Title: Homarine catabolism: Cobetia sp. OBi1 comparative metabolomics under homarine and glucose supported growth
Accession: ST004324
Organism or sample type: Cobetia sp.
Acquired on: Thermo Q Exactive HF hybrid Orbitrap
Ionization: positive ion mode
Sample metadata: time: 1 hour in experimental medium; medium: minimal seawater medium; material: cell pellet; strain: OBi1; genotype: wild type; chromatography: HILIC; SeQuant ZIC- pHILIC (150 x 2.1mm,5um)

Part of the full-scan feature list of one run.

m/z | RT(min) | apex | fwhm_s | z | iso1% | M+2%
437.138 | 10.89 | 1.2e5 | 8 | - | - | -
225.054 | 10.90 | 1.4e5 | 10 | - | - | -
111.069 | 10.94 | 2.7e5 | 16 | - | - | -
169.059 | 10.95 | 8.8e5 | 7 | - | - | -
313.051 | 10.95 | 1.0e5 | 9 | - | - | -
158.556 | 10.97 | 4.1e5 | 15 | 3 | 39 | -
114.075 | 10.97 | 2.6e5 | 16 | - | - | -
158.927 | 10.97 | 2.1e5 | 15 | - | - | -
151.048 | 10.97 | 1.1e5 | 6 | - | - | -
143.082 | 10.98 | 1.5e8 | 3 | 1 | 7 | -
97.076 | 10.98 | 2.1e6 | 4 | - | - | -
60.064 | 10.98 | 9.4e5 | 30 | - | - | -
60.045 | 10.98 | 6.9e5 | 39 | - | - | -
73.077 | 10.98 | 6.3e5 | 4 | - | - | -
161.092 | 10.98 | 4.3e5 | 4 | - | - | -
111.092 | 10.98 | 3.5e5 | 4 | - | - | -
98.072 | 10.98 | 2.9e5 | 4 | - | - | -
60.058 | 10.98 | 2.9e5 | 24 | - | - | -
159.223 | 10.98 | 2.2e5 | 13 | - | - | -
227.057 | 10.98 | 1.1e5 | 15 | - | - | -
75.056 | 10.98 | 1.1e5 | 8 | - | - | -
84.058 | 10.98 | 1.1e5 | 10 | - | - | -
353.056 | 10.98 | 1.1e5 | 20 | - | - | -
467.111 | 10.98 | 9.6e4 | 13 | - | - | -
262.025 | 11.00 | 1.4e5 | 13 | - | - | -
348.071 | 11.00 | 1.3e5 | 17 | - | - | -
96.045 | 11.01 | 2.8e5 | 16 | - | - | -
162.084 | 11.01 | 2.3e5 | 15 | - | - | -
141.066 | 11.01 | 2.0e5 | 16 | - | - | -
100.040 | 11.01 | 1.3e5 | 16 | - | - | -
113.071 | 11.03 | 4.7e6 | 16 | - | - | -
117.066 | 11.03 | 2.1e5 | 13 | - | - | -
197.032 | 11.03 | 2.0e5 | 11 | - | - | -
72.045 | 11.03 | 1.4e5 | 7 | - | - | -
99.056 | 11.03 | 1.1e5 | 16 | - | - | -
83.061 | 11.04 | 8.4e6 | 79 | 1 | 5 | -
317.146 | 11.04 | 6.8e5 | 9 | 1 | 17 | -
287.135 | 11.04 | 4.6e5 | 10 | 1 | 17 | -
159.599 | 11.04 | 3.8e5 | 10 | - | - | -
339.128 | 11.04 | 9.8e4 | 7 | - | - | -
